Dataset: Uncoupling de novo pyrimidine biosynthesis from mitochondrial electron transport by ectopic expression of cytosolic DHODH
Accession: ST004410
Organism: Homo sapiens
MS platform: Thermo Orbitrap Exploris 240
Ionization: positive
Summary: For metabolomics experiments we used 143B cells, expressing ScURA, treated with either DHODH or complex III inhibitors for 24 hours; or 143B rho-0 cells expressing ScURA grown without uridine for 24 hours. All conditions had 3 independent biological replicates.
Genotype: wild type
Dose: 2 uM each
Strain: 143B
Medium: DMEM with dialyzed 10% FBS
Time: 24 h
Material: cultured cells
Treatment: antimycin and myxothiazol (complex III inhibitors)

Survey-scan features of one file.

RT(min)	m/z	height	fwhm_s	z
1.40	191.164	5.7e5	9	-
1.40	204.105	5.5e5	7	-
1.40	228.196	5.4e5	13	1
1.40	316.285	5.1e5	17	-
1.40	380.164	4.6e5	7	1
1.40	195.138	4.1e5	16	-
1.40	227.200	4.0e5	17	-
1.40	101.060	3.3e5	10	-
1.40	91.054	3.1e5	8	-
1.40	267.195	3.0e5	15	-
1.40	328.248	2.5e5	18	-
1.40	189.069	2.4e5	7	-
1.40	258.206	2.1e5	8	-
1.40	211.169	2.1e5	14	-
1.40	207.138	1.9e5	16	-
1.40	229.143	1.9e5	15	-
1.40	488.173	1.7e5	15	-
1.40	241.216	1.7e5	18	-
1.40	214.180	1.7e5	11	-
1.40	428.264	1.7e5	12	-
1.40	161.096	1.6e5	20	-
1.40	223.169	1.6e5	20	-
1.40	161.042	1.6e5	7	-
1.40	524.372	1.5e5	17	-
1.40	253.143	1.5e5	12	-
1.40	213.185	1.5e5	15	-
1.40	257.175	1.4e5	18	-
1.40	186.185	1.4e5	10	-
1.40	500.277	1.4e5	13	-
1.40	191.179	1.4e5	14	-
1.40	239.200	1.3e5	13	-
1.40	288.290	1.3e5	21	-
1.40	414.249	1.2e5	9	-
1.40	251.164	1.2e5	13	-
1.40	253.216	1.1e5	22	-
1.40	686.232	1.1e5	5	-
1.40	246.134	1.1e5	7	-
1.40	131.070	1.1e5	65	-
1.40	121.065	1.0e5	17	-
1.40	200.201	1.0e5	11	-
1.40	171.138	1.0e5	13	-
1.40	228.232	9.7e4	21	-
1.40	96.795	7.1e4	10	-
1.41	163.075	9.3e5	10	1
1.41	183.138	7.0e5	12	-
1.41	172.170	6.2e5	11	-
1.41	544.339	4.1e5	20	1
1.41	307.111	3.9e5	8	-
1.41	434.339	3.8e5	20	1
1.41	249.185	3.5e5	16	-
1.41	310.238	3.5e5	16	-
1.41	211.133	3.2e5	11	-
1.41	496.304	3.2e5	17	-
1.41	476.306	3.1e5	11	-
1.41	245.201	2.2e5	15	-
1.41	256.191	2.0e5	13	-
1.41	253.180	2.0e5	14	-
1.41	251.185	2.0e5	10	-
1.41	193.122	2.0e5	11	-
1.41	240.196	2.0e5	11	-
1.41	235.169	1.9e5	8	-
1.41	203.107	1.9e5	20	-
1.41	326.233	1.7e5	16	-
1.41	197.154	1.7e5	16	-
1.41	307.238	1.6e5	14	-
1.41	568.340	1.6e5	21	-
1.41	452.277	1.5e5	13	-
1.41	491.361	1.3e5	16	-
1.41	115.075	1.3e5	14	-
1.41	520.332	1.3e5	9	-
1.41	288.180	1.3e5	10	-
1.41	404.224	1.2e5	6	-
1.41	360.238	1.2e5	15	-
1.41	524.275	1.1e5	15	-
1.41	179.143	1.1e5	12	-
1.41	398.115	1.1e5	7	-
1.41	220.133	7.7e4	9	-
1.43	358.222	5.8e5	9	-
1.43	200.164	3.0e5	12	-
1.43	330.264	2.7e5	12	-
1.43	242.175	2.6e5	13	-
1.43	279.170	2.5e5	7	-
1.43	213.148	2.5e5	16	-
1.43	224.186	2.3e5	8	-
1.43	131.107	2.0e5	10	-
1.43	579.284	1.9e5	6	-
1.43	191.128	1.8e5	10	-
1.43	520.341	1.6e5	19	-
1.43	352.246	1.5e5	8	-
1.43	276.232	1.3e5	10	-
1.43	193.159	1.3e5	12	-
1.43	199.180	1.2e5	295	-
1.43	327.078	1.2e5	19	-
1.43	243.159	1.2e5	14	-
1.43	209.117	1.1e5	18	-
1.43	105.034	1.1e5	11	-
1.43	223.096	1.0e5	15	-
1.43	325.249	1.0e5	10	-
1.43	348.274	9.3e4	9	-
1.43	331.002	7.7e4	7	-
1.44	309.127	5.7e5	7	-
1.44	198.185	2.8e5	10	-
1.44	107.070	2.2e5	8	-
1.44	73.065	1.9e5	11	-
1.44	212.201	1.9e5	12	-
1.44	342.239	1.7e5	5	-
1.44	123.117	1.7e5	11	-
1.44	223.133	1.5e5	13	-
1.44	495.327	1.4e5	15	-
1.44	170.096	1.3e5	22	-
1.44	225.112	1.2e5	10	-
1.44	564.359	1.2e5	14	-
1.44	181.159	1.1e5	16	-
1.44	300.217	1.1e5	18	-
1.44	254.248	1.0e5	16	-
1.44	111.080	9.5e4	6	-
1.44	219.174	9.0e4	15	-
1.44	338.267	8.4e4	8	-
1.46	228.159	3.9e5	13	-
1.46	468.308	3.8e5	14	-
1.46	186.149	3.6e5	10	-
1.46	497.343	3.5e5	18	-
1.46	169.086	2.8e5	14	-
1.46	266.172	2.4e5	7	-
1.46	260.186	2.3e5	10	-
1.46	230.248	1.9e5	10	-
1.46	346.259	1.7e5	14	-
1.46	191.143	1.4e5	14	-
1.46	180.159	1.3e5	7	-
1.46	180.175	1.2e5	7	-
1.46	347.254	1.2e5	5	-
1.46	107.086	1.1e5	10	-
1.46	286.238	9.6e4	7	-
1.46	336.202	7.8e4	6	-
1.48	227.164	4.8e5	10	-
1.48	432.280	4.0e5	11	-
1.48	171.102	3.3e5	12	-
1.48	181.122	3.0e5	15	-
1.48	272.258	2.8e5	18	-
1.48	169.122	2.7e5	12	-
1.48	217.107	2.2e5	15	-
1.48	290.269	1.9e5	12	-
1.48	213.112	1.7e5	11	-
1.48	190.090	1.7e5	6	-
1.48	253.155	1.7e5	40	-
1.48	409.342	1.6e5	18	-
1.48	117.091	1.6e5	13	-
1.48	215.128	1.5e5	12	-
1.48	177.127	1.4e5	11	-
1.48	178.123	1.2e5	36	-
1.48	123.080	1.2e5	16	-
1.48	102.091	1.1e5	31	-
1.48	409.162	1.1e5	12	-
1.48	181.086	1.0e5	9	-
1.48	210.134	8.8e4	5	-
1.49	388.254	5.7e5	9	1
1.49	179.128	4.1e5	7	-
1.49	257.222	3.1e5	10	-
1.49	197.117	2.2e5	13	-
1.49	332.280	2.1e5	13	-
1.49	216.196	2.0e5	7	-
1.49	362.254	1.7e5	10	-
1.49	227.128	1.7e5	16	-
1.49	89.060	1.5e5	30	-
1.49	166.159	1.3e5	4	-
1.49	290.160	1.1e5	8	-
1.49	167.143	9.8e4	11	-
1.49	194.154	9.6e4	6	-
1.49	157.086	8.4e4	7	-
1.49	254.139	8.1e4	4	-
1.49	210.185	7.2e4	5	-
1.51	344.228	1.1e6	7	1
1.51	183.102	6.7e5	9	-
1.51	193.144	4.4e5	6	-
1.51	263.143	3.0e5	6	-
1.51	184.170	2.7e5	7	-
1.51	371.327	2.2e5	14	-
1.51	411.358	1.8e5	17	-
1.51	252.157	1.8e5	4	-
1.51	173.117	1.8e5	8	-
1.51	327.201	1.2e5	5	-
1.51	383.327	1.2e5	8	-
1.51	137.096	1.1e5	5	-
1.51	240.232	1.1e5	6	-
1.51	196.154	9.9e4	4	-
1.52	172.133	7.5e5	8	-
1.52	171.149	7.3e5	39	-
1.52	155.107	3.7e5	8	-
1.52	146.118	2.9e5	6	-
1.52	243.207	2.4e5	7	-
1.52	265.155	1.8e5	6	-
1.52	179.107	1.5e5	18	-
1.52	196.170	1.5e5	11	-
1.52	328.223	1.4e5	5	-
1.52	136.112	1.4e5	8	-
1.52	109.101	1.4e5	9	-
1.52	149.096	1.2e5	7	-
1.52	149.117	1.1e5	6	-
1.52	139.075	1.1e5	12	-
1.52	210.149	1.0e5	10	-
1.52	164.107	1.0e5	10	-
1.54	165.112	7.5e5	5	-
1.54	283.175	7.2e5	5	-
1.54	297.108	3.3e5	5	-
1.54	174.149	2.9e5	8	-
1.54	185.128	2.5e5	6	-
1.54	164.074	2.1e5	5	-
1.54	234.134	2.1e5	7	-
1.54	315.264	2.0e5	5	-
1.54	229.191	1.8e5	6	-
1.54	122.096	1.7e5	7	-
1.54	141.091	1.6e5	9	-
1.54	246.170	1.5e5	18	-
1.54	99.092	1.3e5	6	-
1.54	135.102	1.3e5	6	-
1.54	97.065	1.1e5	16	-
1.54	180.138	1.1e5	5	-
1.54	330.228	1.1e5	19	-
1.54	202.180	9.3e4	4	-
1.54	95.086	9.2e4	10	-
1.55	167.107	7.1e5	11	-
1.55	176.074	6.9e5	4	-
1.55	306.181	6.7e5	5	-
1.55	156.138	5.3e5	6	-
1.55	244.154	5.1e5	6	-
1.55	180.102	4.7e5	10	-
1.55	311.185	4.6e5	4	-
1.55	230.139	3.4e5	5	-
1.55	414.333	3.3e5	4	-
1.55	240.123	2.9e5	3	-
1.55	185.117	2.8e5	15	-
1.55	216.123	2.4e5	7	-
1.55	200.128	2.1e5	8	-
1.55	325.122	2.1e5	4	-
1.55	258.170	2.1e5	13	-
1.55	182.118	2.0e5	6	-
1.55	126.091	2.0e5	4	-
1.55	240.159	1.8e5	14	-
1.55	165.091	1.8e5	15	-
1.55	168.138	1.7e5	6	-
1.55	201.112	1.7e5	12	-
1.55	152.107	1.7e5	11	-
1.55	196.133	1.5e5	4	-
1.55	168.102	1.4e5	4	-
1.55	121.101	1.3e5	8	-
1.55	224.128	1.2e5	7	-
1.55	274.165	1.2e5	10	-
1.55	133.086	1.2e5	6	-
1.55	139.112	1.2e5	6	-
1.55	166.123	1.2e5	8	-
1.55	164.071	1.1e5	7	-
1.55	193.134	1.1e5	8	-
1.55	85.065	1.1e5	4	-
1.55	178.086	1.0e5	8	-
1.55	209.138	9.6e4	10	-
1.55	127.075	9.3e4	9	-
1.57	326.208	1.1e6	4	-
1.57	233.150	1.1e6	3	-
1.57	515.170	1.1e6	4	-
1.57	229.155	1.0e6	5	-
1.57	203.139	1.0e6	4	-
1.57	186.112	9.7e5	4	-
1.57	202.144	6.4e5	4	-
1.57	162.058	5.7e5	3	-
1.57	253.128	5.0e5	3	-
1.57	218.139	4.9e5	5	-
1.57	314.181	4.8e5	5	-
1.57	302.160	4.8e5	4	-
1.57	260.160	4.7e5	4	-
1.57	478.108	4.6e5	3	-
1.57	226.144	4.5e5	5	-
1.57	190.053	4.5e5	3	-
1.57	194.081	4.3e5	3	-
1.57	228.123	4.0e5	5	-
1.57	287.233	3.7e5	4	-
1.57	222.112	3.6e5	5	-
1.57	187.144	3.6e5	5	-
1.57	232.154	3.4e5	3	-
1.57	261.121	3.2e5	17	-
1.57	276.181	3.0e5	4	-
1.57	204.123	2.9e5	5	-
1.57	160.133	2.8e5	5	-
1.57	882.879	2.7e5	4	-
1.57	260.149	2.5e5	7	-
1.57	201.160	2.5e5	4	-
1.57	132.102	2.4e5	7	-
1.57	214.144	2.3e5	9	-
1.57	267.145	2.1e5	4	-
1.57	274.274	2.0e5	19	-
1.57	166.086	2.0e5	7	-
1.57	212.128	2.0e5	4	-
1.57	226.107	1.9e5	4	-
1.57	238.107	1.9e5	6	-
1.57	196.097	1.7e5	4	-
1.57	187.096	1.7e5	5	-
1.57	199.096	1.6e5	12	-
1.57	158.118	1.6e5	7	-
1.57	121.065	1.6e5	5	-
1.57	294.145	1.5e5	4	-
1.57	210.111	1.5e5	4	-
1.57	246.134	1.5e5	7	-
1.57	281.150	1.4e5	3	-
1.57	342.202	1.3e5	7	-
1.57	129.055	1.3e5	4	-
1.57	147.065	1.3e5	5	-
1.57	257.150	1.3e5	7	-
1.57	146.096	1.3e5	8	-
1.57	242.139	1.2e5	5	-
1.57	155.070	1.1e5	7	-
1.57	318.155	1.1e5	4	-
1.57	142.123	1.1e5	7	-
1.58	388.196	6.9e5	6	1
1.58	194.118	5.7e5	24	-
1.58	189.123	4.8e5	5	-
1.58	86.060	3.6e5	27	-
1.58	323.089	3.1e5	8	-
1.58	882.592	2.7e5	5	-
1.58	219.134	2.6e5	7	-
1.58	174.112	2.1e5	10	-
1.58	273.091	1.3e5	18	-
1.58	219.113	1.0e5	8	-
1.58	244.118	9.5e4	15	-
1.58	835.589	7.9e4	7	-
1.60	151.096	7.1e5	8	1
1.60	156.981	3.0e5	15	-
1.60	216.067	2.4e5	24	-
1.60	315.159	1.9e5	7	-
1.60	148.043	1.6e5	7	-
1.60	236.073	1.1e5	32	-
1.60	213.095	1.0e5	8	-
1.60	176.038	8.8e4	8	-
1.62	250.051	4.5e5	27	1
1.62	375.099	3.6e5	8	1
1.62	156.102	1.9e5	8	-
1.62	146.165	1.9e5	23	-
1.62	158.096	1.8e5	12	-
1.62	157.988	1.1e5	12	-
1.62	72.081	1.0e5	31	-
1.62	156.991	1.0e5	20	-
1.62	193.095	8.1e4	20	-
1.62	397.081	8.0e4	7	-
1.62	315.301	6.7e4	13	-
1.62	266.013	6.5e4	19	-
1.63	168.123	1.9e5	20	-
1.63	142.086	8.5e4	18	-
1.63	220.935	6.9e4	19	-
1.65	172.097	6.5e5	13	-
1.65	156.081	2.6e5	9	-
1.65	380.164	1.0e5	12	-
1.65	166.107	9.7e4	113	-
1.65	198.953	9.2e4	15	-
1.65	182.081	7.8e4	13	-
1.65	410.041	7.6e4	18	-
1.65	123.040	6.5e4	18	-
1.66	271.075	2.9e5	14	1
1.66	206.139	2.2e5	13	-
1.66	160.097	6.2e4	10	-
1.68	330.191	1.3e5	11	-
1.68	134.081	8.8e4	19	-
1.68	255.098	6.3e4	6	-
1.68	124.076	5.9e4	15	-
1.69	355.064	5.5e5	11	1
1.69	399.027	1.4e5	20	-
1.69	160.076	1.2e5	11	-
1.69	323.181	1.0e5	9	-
1.69	146.027	9.8e4	9	-
1.69	610.115	7.0e4	13	-
1.69	98.024	6.5e4	5	-
1.71	202.107	1.0e6	10	1
1.71	124.039	1.0e6	4	-
1.71	461.211	4.7e5	7	1
1.71	184.097	4.2e5	10	1
1.71	258.074	3.5e5	10	-
1.71	90.055	1.3e5	13	-
1.71	246.145	7.8e4	14	-
1.71	308.091	6.6e4	19	-
1.71	102.128	6.1e4	63	-
1.71	250.129	6.1e4	11	-
1.72	130.086	1.3e5	51	-
1.72	97.991	9.2e4	15	-
1.72	509.185	9.1e4	12	-
1.72	526.226	8.7e4	8	-
1.72	435.177	8.3e4	8	-
1.72	488.185	8.0e4	9	-
1.72	483.192	7.3e4	7	-
1.72	119.070	6.5e4	16	-
1.74	220.109	2.0e5	10	-
1.74	232.154	2.0e5	9	-
1.74	475.170	9.4e4	12	-
1.74	210.196	7.2e4	47	-
1.74	161.092	6.2e4	9	-
1.74	306.122	6.1e4	11	-
1.76	453.188	4.5e5	11	1
1.76	194.118	3.8e5	13	-
1.76	264.082	3.4e5	11	1
1.76	100.039	1.3e5	22	-
1.76	213.095	7.9e4	8	-
1.76	149.081	6.5e4	13	-
1.77	171.149	6.0e5	61	-
1.79	139.050	1.9e5	8	-
